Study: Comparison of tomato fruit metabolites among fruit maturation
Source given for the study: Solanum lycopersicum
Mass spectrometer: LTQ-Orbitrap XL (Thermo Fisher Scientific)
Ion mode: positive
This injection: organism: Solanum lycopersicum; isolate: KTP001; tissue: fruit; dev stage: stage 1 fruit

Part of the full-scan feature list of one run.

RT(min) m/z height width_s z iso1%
25.20 354.719 4.2e4 10 - -
25.20 578.307 3.7e4 20 - -
25.20 578.354 3.5e4 11 - -
25.20 236.178 3.2e4 46 - -
25.20 190.058 3.1e4 25 - -
25.22 114.838 8.8e4 9 - -
25.22 369.725 8.7e4 7 2 38
25.22 327.060 8.2e4 9 - -
25.22 870.485 7.7e4 10 1 50
25.22 237.087 6.0e4 126 - -
25.22 179.107 4.4e4 58 - -
25.22 578.145 4.2e4 9 - -
25.22 578.253 4.1e4 26 - -
25.22 190.048 3.8e4 13 - -
25.22 472.246 3.3e4 44 - -
25.22 190.073 3.3e4 55 - -
25.22 190.065 3.2e4 55 - -
25.22 451.253 3.1e4 9 - -
25.25 450.751 3.3e4 10 - -
25.27 578.294 3.3e4 9 - -
25.30 748.302 6.9e4 12 - -
25.30 404.264 3.8e4 29 - -
25.32 195.138 4.4e4 5 - -
25.37 578.060 5.0e4 28 - -
25.37 283.154 4.2e4 7 - -
25.37 235.187 3.2e4 13 - -
25.37 237.148 3.1e4 18 - -
25.40 577.990 4.9e4 21 - -
25.40 607.320 4.3e4 17 - -
25.42 382.831 1.1e5 14 - -
25.42 372.181 6.0e4 9 - -
25.42 378.175 4.9e4 9 - -
25.42 457.066 4.6e4 7 - -
25.42 634.396 4.4e4 5 - -
25.42 641.270 4.0e4 24 - -
25.42 278.160 3.8e4 18 - -
25.44 636.437 1.7e5 11 1 32
25.44 199.293 1.4e5 17 - -
25.44 636.362 1.1e5 12 - -
25.44 636.462 1.1e5 12 1 39
25.44 295.094 8.5e4 9 - -
25.44 190.059 7.6e4 24 - -
25.44 190.056 7.6e4 20 - -
25.44 190.040 7.6e4 20 - -
25.44 578.038 7.3e4 17 - -
25.44 578.140 6.7e4 11 - -
25.44 578.116 6.1e4 14 - -
25.44 578.089 6.1e4 12 - -
25.44 190.034 6.0e4 23 - -
25.44 190.076 5.9e4 21 - -
25.44 578.024 5.7e4 17 - -
25.44 190.030 5.6e4 17 - -
25.44 198.486 5.5e4 18 - -
25.44 578.191 5.4e4 17 - -
25.44 190.088 5.3e4 21 - -
25.44 190.083 5.1e4 23 - -
25.44 190.094 5.0e4 20 - -
25.44 577.918 3.7e4 10 - -
25.44 1314.085 3.7e4 9 - -
25.44 199.302 3.5e4 28 - -
25.44 577.965 3.4e4 11 - -
25.44 190.014 3.3e4 17 - -
25.46 289.092 1.5e5 12 - -
25.46 271.081 1.3e5 11 - -
25.46 327.056 9.7e4 12 - -
25.46 578.207 8.4e4 11 - -
25.46 558.762 7.9e4 9 - -
25.46 190.043 6.5e4 23 - -
25.46 578.197 6.2e4 17 - -
25.46 421.134 5.1e4 11 - -
25.46 190.032 5.0e4 32 - -
25.46 578.238 4.6e4 8 - -
25.46 581.765 4.2e4 14 - -
25.46 217.071 3.6e4 12 - -
25.46 199.373 3.4e4 15 - -
25.49 568.304 2.3e5 12 2 75
25.49 377.507 2.1e5 11 3 67
25.49 588.759 1.9e5 11 2 53
25.49 811.418 1.6e5 17 - -
25.49 133.050 1.6e5 11 - -
25.49 960.516 1.5e5 12 1 69
25.49 576.379 1.3e5 7 - -
25.49 768.453 1.2e5 11 1 44
25.49 223.060 1.1e5 12 - -
25.49 159.103 1.1e5 12 - -
25.49 568.765 9.8e4 8 2 60
25.49 277.092 9.2e4 7 - -
25.49 121.619 8.2e4 11 - -
25.49 565.761 7.1e4 11 2 68
25.49 190.066 6.9e4 20 - -
25.49 190.046 6.4e4 20 - -
25.49 372.515 6.3e4 11 - -
25.49 578.281 6.1e4 14 - -
25.49 190.037 6.0e4 23 - -
25.49 578.383 6.0e4 17 - -
25.49 190.080 5.9e4 21 - -
25.49 414.327 4.7e4 9 - -
25.49 190.022 4.2e4 18 - -
25.49 190.097 4.2e4 23 - -
25.49 273.140 4.0e4 8 - -
25.49 190.099 4.0e4 20 - -
25.49 1118.723 4.0e4 54 1 89
25.49 159.354 3.9e4 11 - -
25.49 819.416 3.9e4 17 - -
25.49 580.770 3.5e4 12 - -
25.49 309.988 3.4e4 11 - -
25.49 201.112 3.1e4 26 - -
25.51 573.742 1.8e5 11 2 75
25.51 578.262 8.0e4 11 - -
25.51 199.290 7.9e4 26 - -
25.51 190.049 7.5e4 20 - -
25.51 383.165 6.7e4 12 - -
25.51 578.164 6.0e4 18 - -
25.51 472.246 5.2e4 10 - -
25.51 190.027 4.7e4 21 - -
25.51 578.128 4.7e4 28 - -
25.51 235.175 4.5e4 18 - -
25.51 102.093 4.4e4 24 - -
25.51 547.349 3.9e4 14 - -
25.51 111.044 3.4e4 17 - -
25.51 540.947 3.4e4 21 - -
25.51 658.185 3.4e4 20 - -
25.51 504.278 3.2e4 23 - -
25.51 346.957 3.2e4 16 - -
25.53 555.312 7.5e4 20 - -
25.53 578.230 7.1e4 17 - -
25.53 334.222 5.4e4 23 - -
25.53 334.186 4.9e4 29 - -
25.53 307.102 3.5e4 12 - -
25.53 636.289 3.1e4 11 - -
25.55 327.063 9.7e4 14 - -
25.55 578.099 6.7e4 14 - -
25.55 457.142 5.4e4 17 - -
25.55 578.008 5.3e4 9 - -
25.55 241.063 4.6e4 8 - -
25.55 577.952 4.4e4 18 - -
25.55 271.154 4.0e4 48 - -
25.55 313.992 3.6e4 10 - -
25.55 1102.699 3.5e4 50 - -
25.58 578.362 5.5e4 14 - -
25.58 451.759 4.9e4 16 - -
25.58 289.165 3.2e4 19 - -
25.58 273.170 3.1e4 24 - -
25.58 307.991 3.1e4 20 - -
25.60 364.233 4.6e4 20 - -
25.60 457.084 3.9e4 11 - -
25.60 199.298 3.8e4 21 - -
25.60 274.165 3.3e4 32 - -
25.62 1063.532 1.1e5 12 - -
25.62 318.191 5.3e4 23 - -
25.62 229.143 5.3e4 21 - -
25.65 1098.569 7.4e4 9 1 50
25.65 327.084 6.5e4 17 - -
25.65 578.152 4.1e4 28 - -
25.65 578.215 3.1e4 8 - -
25.67 739.427 5.7e4 12 1 46
25.67 378.044 3.9e4 15 - -
25.67 346.222 3.8e4 23 - -
25.67 241.143 3.5e4 49 - -
25.67 577.377 3.4e4 20 - -
25.67 290.196 3.4e4 17 - -
25.67 295.190 3.1e4 11 - -
25.70 371.316 7.0e4 534 - -
25.70 332.207 4.1e4 27 - -
25.76 235.184 7.4e4 26 - -
25.76 235.186 5.5e4 22 - -
25.76 111.080 5.4e4 16 - -
25.76 350.217 4.2e4 22 - -
25.79 230.175 4.9e4 16 - -
25.79 212.165 4.5e4 10 - -
25.84 560.307 5.8e4 14 - -
25.87 525.269 1.1e5 12 - -
25.89 578.113 1.0e5 20 - -
25.89 526.273 7.2e4 13 - -
25.89 325.102 6.2e4 17 - -
25.91 327.058 1.6e5 15 - -
25.91 578.495 1.3e5 11 - -
25.91 578.259 1.2e5 13 - -
25.91 578.250 1.2e5 9 - -
25.91 578.472 1.2e5 14 - -
25.91 579.384 1.1e5 7 - -
25.91 529.774 1.1e5 17 - -
25.91 545.743 9.9e4 6 - -
25.91 190.052 9.1e4 9 - -
25.91 190.035 8.7e4 17 - -
25.91 818.413 8.2e4 21 - -
25.91 472.246 7.8e4 15 - -
25.91 576.377 7.8e4 7 - -
25.91 190.094 6.5e4 20 - -
25.91 436.742 6.4e4 14 - -
25.91 190.091 6.2e4 21 - -
25.91 190.024 5.6e4 20 - -
25.91 658.192 5.5e4 13 - -
25.91 680.033 5.3e4 17 - -
25.91 346.957 4.9e4 17 - -
25.91 190.011 4.3e4 17 - -
25.91 199.210 4.2e4 14 - -
25.91 578.645 3.8e4 13 - -
25.91 199.372 3.6e4 11 - -
25.93 1038.565 2.4e5 13 1 26
25.93 327.051 2.1e5 6 - -
25.93 199.292 1.3e5 23 - -
25.93 578.194 1.3e5 9 3 78
25.93 190.049 1.0e5 20 - -
25.93 190.058 1.0e5 18 - -
25.93 190.042 9.8e4 21 - -
25.93 190.054 9.7e4 20 - -
25.93 190.073 9.4e4 18 - -
25.93 190.081 9.1e4 15 - -
25.93 199.299 5.9e4 26 - -
25.93 190.015 5.4e4 17 - -
25.93 793.969 4.8e4 10 - -
25.93 190.019 4.6e4 18 - -
25.93 109.028 4.6e4 20 - -
25.93 198.498 4.2e4 11 - -
25.93 190.107 4.1e4 18 - -
25.93 797.167 4.0e4 15 - -
25.93 103.039 3.8e4 14 - -
25.93 551.767 3.7e4 10 - -
25.93 199.311 3.7e4 23 - -
25.93 198.483 3.4e4 20 - -
25.95 902.511 2.4e5 25 1 61
25.95 559.756 2.4e5 11 2 54
25.95 133.050 2.4e5 9 - -
25.95 539.803 2.3e5 15 - -
25.95 579.428 1.8e5 13 - -
25.95 1034.602 1.6e5 9 1 58
25.95 806.479 1.5e5 6 2 89
25.95 277.092 1.4e5 10 - -
25.95 199.290 1.3e5 18 - -
25.95 190.062 1.0e5 20 - -
25.95 190.045 1.0e5 17 - -
25.95 529.759 1.0e5 10 2 43
25.95 258.639 1.0e5 13 - -
25.95 190.038 9.2e4 18 - -
25.95 578.076 9.0e4 13 2 68
25.95 190.069 9.0e4 20 - -
25.95 190.077 8.9e4 23 - -
25.95 217.071 8.3e4 7 - -
25.95 578.177 7.9e4 20 - -
25.95 190.030 7.9e4 17 - -
25.95 1035.499 7.8e4 11 - -
25.95 578.157 7.2e4 16 3 126
25.95 190.084 7.0e4 23 - -
25.95 190.087 6.8e4 20 - -
25.95 199.282 6.5e4 14 - -
25.95 695.713 6.0e4 6 - -
25.95 190.027 6.0e4 21 - -
25.95 190.022 5.9e4 9 - -
25.95 190.100 5.9e4 15 - -
25.95 190.097 5.4e4 18 - -
25.95 658.173 5.3e4 14 - -
25.95 199.305 4.7e4 25 - -
25.95 198.495 4.7e4 28 - -
25.95 190.007 4.5e4 18 - -
25.95 104.088 4.3e4 11 - -
25.95 504.304 4.2e4 14 - -
25.95 190.004 3.8e4 15 - -
25.95 190.115 3.6e4 17 - -
25.95 581.648 3.3e4 10 - -
25.97 271.081 2.3e5 11 - -
25.97 144.601 2.3e5 13 - -
25.97 223.060 2.1e5 11 - -
25.97 536.758 1.2e5 15 2 61
25.97 539.762 9.6e4 9 2 55
25.97 190.065 9.6e4 20 - -
25.97 198.493 6.6e4 13 - -
25.97 307.102 5.6e4 10 - -
25.97 199.060 5.1e4 13 - -
25.97 578.092 4.8e4 20 - -
25.97 578.168 4.7e4 11 3 138
25.97 190.104 4.1e4 17 - -
25.97 198.503 4.0e4 19 - -
25.97 247.081 3.4e4 8 - -
25.99 115.174 2.4e5 11 - -
25.99 578.354 2.2e5 7 - -
25.99 544.740 2.1e5 11 2 57
25.99 457.144 1.6e5 10 - -
25.99 199.288 1.3e5 14 - -
25.99 578.307 1.1e5 14 - -
25.99 690.038 1.0e5 10 3 121
25.99 352.846 1.0e5 13 3 72
25.99 416.339 1.0e5 8 - -
25.99 371.736 9.2e4 13 - -
25.99 295.119 9.1e4 8 - -
25.99 552.763 8.4e4 10 - -
25.99 818.914 8.4e4 13 - -
25.99 544.236 7.1e4 10 - -
25.99 527.518 7.1e4 10 - -
25.99 295.083 6.7e4 10 - -
25.99 578.593 6.6e4 10 - -
25.99 561.315 6.1e4 13 - -
25.99 474.181 6.1e4 6 - -
25.99 258.890 5.8e4 11 - -
25.99 560.759 5.7e4 11 - -
25.99 457.173 4.4e4 9 - -
25.99 131.573 4.1e4 13 - -
26.01 1067.576 2.0e5 9 2 154
26.01 578.444 1.7e5 11 - -
26.01 363.495 1.7e5 11 3 58
26.01 578.299 1.0e5 13 - -
26.01 421.134 9.0e4 13 - -
26.01 578.128 6.2e4 13 - -
26.01 457.063 5.8e4 10 - -
26.01 198.486 4.9e4 21 - -
26.01 1051.053 4.8e4 6 - -
26.01 875.509 3.3e4 13 - -
26.01 190.111 3.2e4 21 - -
26.01 253.143 3.1e4 28 - -
26.03 578.213 8.2e4 10 - -
26.05 198.490 5.7e4 17 - -
26.08 1101.087 1.6e5 8 1 25
26.08 327.072 1.0e5 17 - -
26.08 1059.055 9.1e4 10 2 132
26.08 900.495 5.5e4 10 - -
26.08 199.302 5.1e4 21 - -
26.08 575.254 5.0e4 10 - -
26.08 578.329 4.6e4 10 - -
26.08 204.087 4.2e4 12 - -
26.10 118.506 1.3e5 8 - -
26.10 561.256 1.3e5 14 2 84
26.10 1074.061 1.2e5 7 2 140
26.10 560.237 1.2e5 8 2 68
26.10 327.065 1.1e5 11 - -
26.10 1118.723 5.6e4 16 1 57
26.10 555.260 4.9e4 10 2 56
26.10 578.101 4.3e4 11 - -
26.10 122.288 4.1e4 10 - -
26.12 555.296 1.3e5 12 2 59
26.12 1101.696 7.6e4 23 - -
26.12 577.906 6.4e4 6 - -
26.12 235.175 4.8e4 17 - -
26.14 327.068 9.3e4 6 - -
26.14 545.256 4.1e4 13 - -
26.17 1092.558 1.6e5 12 1 48
26.17 199.295 7.7e4 41 - -
26.17 334.186 3.4e4 37 - -
26.17 378.045 3.4e4 6 - -
26.17 125.096 3.1e4 94 - -
26.20 576.390 4.5e4 13 - -
26.28 1032.537 3.1e4 13 - -
26.31 578.058 3.1e4 11 - -
26.34 362.217 5.2e4 214 - -
26.34 124.039 4.8e4 12 - -
26.34 111.080 4.8e4 168 - -
26.37 183.102 7.2e4 726 - -
26.43 350.217 4.3e4 56 - -
26.46 235.186 3.8e4 29 - -
26.49 1004.543 1.1e5 11 1 46
26.53 121.122 3.3e4 85 - -
26.56 523.254 1.2e5 11 1 31
26.56 275.201 9.2e4 11 1 18
26.56 541.264 3.4e4 9 - -
26.56 578.450 3.2e4 27 - -
26.62 327.053 5.0e4 23 - -
26.65 216.196 7.9e4 13 - -
26.65 288.180 4.2e4 82 - -
26.68 163.133 9.6e4 322 - -
26.72 327.059 4.5e4 19 - -
26.72 578.173 3.1e4 27 - -
26.75 578.208 3.3e4 23 - -
26.78 199.298 6.5e4 13 - -
26.81 235.175 4.2e4 75 - -
26.81 578.433 4.0e4 38 - -
26.84 903.495 7.2e4 11 1 42
26.84 390.249 4.5e4 83 - -
26.84 578.305 3.2e4 23 - -
26.87 436.342 4.0e4 106 - -
26.91 187.126 4.5e4 32 - -
26.91 578.276 3.8e4 21 - -
26.91 578.350 3.5e4 34 - -
26.94 578.464 3.3e4 17 - -
27.06 578.391 4.4e4 10 - -
27.10 327.073 4.9e4 27 - -
27.10 578.616 3.6e4 13 - -
27.10 578.712 3.3e4 10 - -
27.13 199.299 6.7e4 38 - -
27.16 318.227 3.6e4 66 - -
27.19 229.143 4.8e4 123 - -
27.19 578.526 4.7e4 19 - -
27.19 578.538 4.1e4 13 - -
27.29 327.093 4.1e4 19 - -
27.29 661.287 3.3e4 13 - -
27.35 327.078 4.9e4 29 - -
27.38 420.223 5.2e4 13 - -
27.41 523.254 2.1e5 13 1 24
27.41 275.201 1.7e5 13 1 19
27.41 541.264 1.4e5 13 1 29
27.41 558.291 8.0e4 13 1 31
27.45 650.426 4.6e4 10 - -
27.45 316.212 3.6e4 116 - -
27.48 199.301 7.2e4 25 - -
27.48 578.508 3.7e4 10 - -
27.51 327.060 5.2e4 8 - -
27.51 578.419 4.5e4 36 - -
27.51 408.259 3.5e4 94 - -
27.51 107.070 3.5e4 163 - -
27.54 235.186 4.5e4 13 - -
27.54 246.170 3.4e4 51 - -
27.57 364.233 5.6e4 279 - -
